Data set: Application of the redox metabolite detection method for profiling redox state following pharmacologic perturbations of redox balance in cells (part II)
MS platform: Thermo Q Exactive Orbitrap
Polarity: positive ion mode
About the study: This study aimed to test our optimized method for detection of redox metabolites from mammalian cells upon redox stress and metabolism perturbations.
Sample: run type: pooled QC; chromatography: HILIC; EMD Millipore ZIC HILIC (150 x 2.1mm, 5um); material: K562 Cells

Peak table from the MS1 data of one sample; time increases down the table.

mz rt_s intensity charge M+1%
185.165 128 3.8e5 - -
796.616 128 3.8e5 1 42
464.372 128 3.8e5 - -
837.618 128 3.1e5 - -
838.627 128 3.0e5 - -
183.101 128 2.8e5 - -
761.656 128 2.8e5 - -
437.344 128 2.8e5 - -
791.622 128 2.7e5 - -
211.144 128 2.5e5 - -
749.527 128 2.4e5 - -
212.164 128 2.4e5 - -
78.503 128 2.1e5 - -
466.329 128 1.9e5 - -
862.627 128 1.8e5 - -
674.509 128 1.5e5 - -
737.580 128 1.4e5 - -
157.133 131 7.2e5 - -
315.263 131 6.4e5 - -
219.112 131 4.9e5 - -
184.181 131 3.9e5 - -
851.567 131 3.1e5 - -
865.618 131 3.1e5 - -
769.554 131 3.1e5 - -
728.556 131 2.3e5 - -
743.575 131 1.7e5 - -
800.650 131 1.6e5 - -
383.218 131 1.4e5 - -
142.122 131 1.1e5 - -
804.551 131 1.1e5 - -
121.068 133 6.4e5 - -
516.008 133 4.9e5 - -
202.086 133 3.1e5 - -
159.149 133 3.0e5 - -
116.107 133 2.4e5 - -
396.157 133 2.2e5 - -
843.663 133 2.2e5 - -
132.102 133 2.0e5 - -
619.162 133 2.0e5 - -
380.255 133 1.6e5 - -
313.175 133 1.5e5 - -
183.078 133 1.3e5 - -
219.174 133 1.3e5 - -
284.206 135 1.1e6 - -
222.031 135 6.7e5 - -
601.268 135 6.6e5 - -
196.096 135 5.7e5 - -
287.232 135 4.8e5 - -
550.161 135 4.1e5 - -
488.093 135 2.5e5 - -
184.060 137 1.0e6 - -
454.109 137 7.9e5 1 25
864.615 137 6.2e5 - -
194.084 137 2.7e5 - -
187.126 137 2.5e5 - -
730.571 137 2.3e5 - -
87.623 137 2.2e5 - -
442.036 137 2.0e5 - -
190.107 137 1.9e5 - -
722.595 137 1.8e5 - -
238.107 137 1.8e5 - -
146.980 137 1.6e5 - -
274.201 137 1.3e5 - -
798.633 137 1.3e5 - -
87.735 137 1.1e5 - -
838.556 137 9.4e4 - -
204.123 139 2.6e5 - -
360.361 139 2.4e5 - -
272.112 139 1.9e5 - -
333.334 139 1.8e5 - -
725.556 139 1.7e5 - -
161.096 139 1.5e5 - -
136.075 139 1.4e5 - -
75.093 139 1.3e5 - -
795.570 139 1.2e5 - -
537.166 139 1.0e5 - -
868.675 139 9.8e4 - -
212.149 141 5.2e5 - -
214.091 141 2.9e5 - -
177.112 141 2.7e5 - -
296.134 141 2.1e5 - -
105.037 141 2.0e5 - -
279.101 141 1.7e5 - -
133.086 141 1.3e5 - -
245.953 141 1.2e5 - -
308.206 141 8.1e4 - -
339.263 144 8.2e5 - -
130.050 144 1.7e5 - -
144.048 144 1.6e5 - -
620.435 144 1.6e5 - -
154.044 144 1.5e5 - -
488.358 144 1.4e5 - -
796.579 144 1.3e5 - -
235.169 144 9.8e4 - -
330.008 144 9.6e4 - -
123.055 144 8.1e4 - -
447.347 144 8.0e4 - -
328.011 144 7.8e4 - -
267.144 146 2.7e5 - -
308.069 146 2.0e5 - -
